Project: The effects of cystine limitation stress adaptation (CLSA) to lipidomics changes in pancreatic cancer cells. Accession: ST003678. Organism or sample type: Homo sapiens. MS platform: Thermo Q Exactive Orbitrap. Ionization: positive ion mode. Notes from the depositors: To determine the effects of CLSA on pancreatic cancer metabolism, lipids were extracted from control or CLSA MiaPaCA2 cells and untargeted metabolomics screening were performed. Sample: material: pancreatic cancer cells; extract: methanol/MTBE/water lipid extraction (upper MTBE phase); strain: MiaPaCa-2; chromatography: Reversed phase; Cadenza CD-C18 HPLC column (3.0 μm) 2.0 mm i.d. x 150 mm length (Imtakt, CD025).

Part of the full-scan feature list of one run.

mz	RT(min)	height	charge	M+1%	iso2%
181.1699	30.50	1.6e6	-	-	-
1073.0188	30.50	1.5e6	1	94	-
1157.1138	30.50	1.3e6	1	99	-
182.1904	30.50	1.3e6	-	-	-
1064.0364	30.50	1.0e6	-	-	-
1143.0977	30.50	6.7e5	-	-	-
439.4622	30.50	5.4e5	-	-	-
892.8319	30.50	5.2e5	-	-	-
1118.0850	30.50	4.3e5	-	-	-
328.2481	30.50	4.0e5	-	-	-
210.2217	30.50	3.3e5	-	-	-
976.9630	30.55	4.0e6	-	-	-
184.2061	30.55	1.1e6	-	-	-
978.9703	30.55	1.0e6	-	-	-
317.2798	30.55	7.8e5	-	-	-
946.8781	30.55	7.1e5	-	-	-
948.8910	30.55	5.2e5	-	-	-
194.1904	30.55	3.7e5	-	-	-
878.8682	30.60	5.5e6	1	62	21
902.8160	30.60	6.3e5	-	-	-
472.4364	30.60	5.6e5	-	-	-
820.7896	30.60	5.1e5	-	-	-
919.8510	30.60	4.3e5	-	-	-
254.2478	30.60	3.4e5	-	-	-
944.8634	30.60	3.4e5	-	-	-
464.2862	30.60	3.3e5	-	-	-
425.4465	30.60	3.3e5	-	-	-
754.7434	30.64	3.8e6	1	55	20
838.8370	30.64	2.6e6	1	61	-
1047.0025	30.64	1.7e6	-	-	-
1131.0990	30.64	9.7e5	-	-	-
825.8239	30.64	8.5e5	-	-	-
548.4674	30.64	7.9e5	-	-	-
272.2583	30.64	3.8e5	-	-	-
214.2358	30.68	5.1e5	-	-	-
288.1805	30.68	3.9e5	-	-	-
1212.1628	30.68	3.8e5	-	-	-
492.4048	30.72	1.9e6	-	-	-
1035.0425	30.72	1.3e6	1	98	34
172.1696	30.72	7.4e5	-	-	-
158.1540	30.72	6.8e5	-	-	-
1127.0664	30.72	6.7e5	1	110	-
199.1806	30.72	6.6e5	-	-	-
186.2297	30.72	4.4e5	-	-	-
907.8509	30.72	4.1e5	-	-	-
950.9473	30.76	2.3e6	1	61	24
834.8056	30.76	1.3e6	1	64	-
199.1886	30.76	1.1e6	-	-	-
1021.0283	30.76	7.0e5	-	-	-
506.4206	30.76	6.5e5	-	-	-
255.2430	30.76	4.1e5	-	-	-
989.9288	30.76	3.8e5	-	-	-
165.1387	30.76	3.7e5	-	-	-
166.1227	30.80	2.2e6	-	-	-
1101.0504	30.80	1.5e6	1	84	-
520.4363	30.80	1.0e6	-	-	-
338.3415	30.80	6.1e5	-	-	-
921.8659	30.80	4.4e5	-	-	-
434.3114	30.80	4.0e5	-	-	-
198.2216	30.80	3.5e5	-	-	-
464.3735	30.83	3.6e6	-	-	-
209.2012	30.83	2.5e6	-	-	-
850.8366	30.83	1.9e6	1	64	-
156.1747	30.83	1.5e6	1	12	-
865.8560	30.83	1.2e6	-	-	-
216.1594	30.83	1.1e6	-	-	-
1185.1447	30.83	8.0e5	1	110	-
331.2954	30.83	7.5e5	-	-	-
212.2120	30.83	7.2e5	-	-	-
768.7590	30.83	6.3e5	-	-	-
380.2795	30.83	6.2e5	-	-	-
208.1696	30.83	5.1e5	-	-	-
852.7986	30.83	3.9e5	-	-	-
849.7725	30.83	3.4e5	-	-	-
227.2481	30.87	1.6e6	-	-	-
226.2277	30.87	1.1e6	-	-	-
154.1420	30.87	9.1e5	-	-	-
1004.9943	30.87	7.6e5	1	68	-
240.2433	30.87	6.8e5	-	-	-
1089.0877	30.87	5.1e5	-	-	-
875.7881	30.87	3.6e5	-	-	-
364.2845	30.87	3.6e5	-	-	-
156.1383	30.90	2.2e6	-	-	-
227.2117	30.90	8.4e5	-	-	-
188.2283	30.90	7.3e5	-	-	-
254.2590	30.90	3.4e5	-	-	-
183.1856	30.93	1.3e6	1	17	-
1159.1281	30.93	6.0e5	-	-	-
202.1438	30.93	4.8e5	-	-	-
193.1700	30.93	3.6e5	-	-	-
209.1537	30.93	3.5e5	-	-	-
760.5843	30.93	3.4e5	-	-	-
236.2371	30.93	3.3e5	-	-	-
1075.0351	30.96	1.0e6	1	71	-
186.3027	30.96	3.8e5	-	-	-
225.1961	30.96	3.6e5	-	-	-
822.8058	31.00	1.4e6	1	68	-
141.1386	31.00	1.2e6	-	-	-
223.2168	31.00	1.2e6	-	-	-
906.8976	31.00	4.5e5	-	-	-
714.6181	31.00	4.1e5	-	-	-
186.3044	31.00	3.4e5	-	-	-
866.8685	31.04	3.1e6	1	61	-
169.1699	31.04	2.1e6	1	11	-
370.3547	31.04	1.6e6	-	-	-
185.2013	31.04	1.2e6	-	-	-
852.8527	31.04	1.2e6	1	71	-
170.1904	31.04	9.6e5	-	-	-
146.1540	31.04	6.5e5	-	-	-
156.1577	31.04	5.7e5	-	-	-
144.1383	31.04	5.4e5	-	-	-
168.1577	31.04	3.9e5	-	-	-
178.1591	31.08	8.3e5	-	-	-
345.3111	31.08	6.2e5	-	-	-
227.2199	31.08	3.9e5	-	-	-
211.1935	31.08	3.5e5	-	-	-
186.2296	31.12	5.2e5	-	-	-
1213.1743	31.12	3.5e5	-	-	-
978.9789	31.17	4.2e5	1	92	-
199.2169	31.21	1.4e6	-	-	-
186.2144	31.21	4.7e5	-	-	-
1063.0698	31.21	3.9e5	1	89	-
186.1402	31.21	3.6e5	-	-	-
836.8220	31.25	2.2e6	1	75	18
173.2094	31.25	1.4e6	-	-	-
196.2060	31.25	7.7e5	-	-	-
920.9121	31.25	6.0e5	-	-	-
921.9150	31.25	5.6e5	-	-	-
422.3264	31.25	5.3e5	-	-	-
289.2486	31.25	3.6e5	-	-	-
186.2130	31.29	5.9e5	-	-	-
151.1230	31.29	3.4e5	-	-	-
199.1694	31.29	3.3e5	-	-	-
156.1384	31.32	2.6e6	-	-	-
154.1590	31.32	8.8e5	-	-	-
200.2009	31.32	4.5e5	-	-	-
1103.0629	31.32	3.5e5	-	-	-
186.2303	31.35	5.7e5	-	-	-
266.2437	31.35	4.9e5	-	-	-
216.9227	31.35	4.5e5	-	-	-
235.1692	31.39	7.7e5	-	-	-
182.1541	31.39	4.3e5	-	-	-
213.1961	31.42	4.5e5	-	-	-
810.8064	31.46	1.3e6	1	54	-
479.3924	31.46	5.8e5	-	-	-
894.8972	31.46	5.2e5	1	65	-
225.2092	31.46	4.9e5	-	-	-
258.2427	31.46	4.3e5	-	-	-
146.1176	31.46	3.5e5	-	-	-
249.2536	31.49	5.9e5	-	-	-
188.1645	31.49	4.0e5	-	-	-
239.2248	31.52	6.4e5	-	-	-
223.0965	31.52	4.5e5	-	-	-
566.3528	31.52	3.5e5	-	-	-
142.1591	31.55	8.3e5	-	-	-
213.2042	31.55	6.2e5	-	-	-
319.1862	31.55	3.8e5	-	-	-
236.2371	31.55	3.4e5	-	-	-
237.2325	31.59	3.7e5	-	-	-
187.2184	31.59	3.6e5	-	-	-
408.2589	31.62	3.8e5	-	-	-
228.2322	31.67	3.4e5	-	-	-
450.2696	31.71	4.1e5	-	-	-
243.9417	31.74	6.4e5	-	-	-
221.2224	31.74	5.6e5	-	-	-
449.2494	31.74	4.0e5	-	-	-
235.2380	31.78	1.1e6	-	-	-
143.1543	31.78	7.3e5	-	-	-
185.1730	31.81	8.5e5	-	-	-
171.1856	31.84	6.1e5	-	-	-
379.9164	31.84	4.1e5	-	-	-
311.9290	31.84	3.6e5	-	-	-
241.2274	31.89	6.4e5	-	-	-
592.3696	31.89	5.1e5	-	-	-
380.2794	31.89	4.2e5	-	-	-
157.1417	31.91	3.7e5	-	-	-
576.3740	31.91	3.7e5	-	-	-
538.3585	31.91	3.4e5	-	-	-
580.3686	31.95	3.4e5	-	-	-
276.1442	32.03	3.9e5	-	-	-
540.8894	32.03	3.9e5	-	-	-
177.0547	32.06	3.3e5	-	-	-
362.9263	32.13	2.0e6	-	-	-
566.8887	32.13	5.4e5	-	-	-
226.9515	32.20	5.8e6	-	-	-
158.9641	32.20	1.9e6	-	-	-
430.9139	32.20	1.8e6	-	-	-
498.9014	32.20	8.3e5	-	-	-
294.9390	32.23	1.9e6	-	-	-
472.9021	32.23	4.4e5	-	-	-
608.8763	32.26	4.0e5	-	-	-
242.9254	32.30	6.6e5	-	-	-
378.9001	32.33	4.4e5	-	-	-
310.9128	32.39	4.2e5	-	-	-
188.1646	32.42	3.8e5	-	-	-
363.2122	32.63	4.0e5	-	-	-
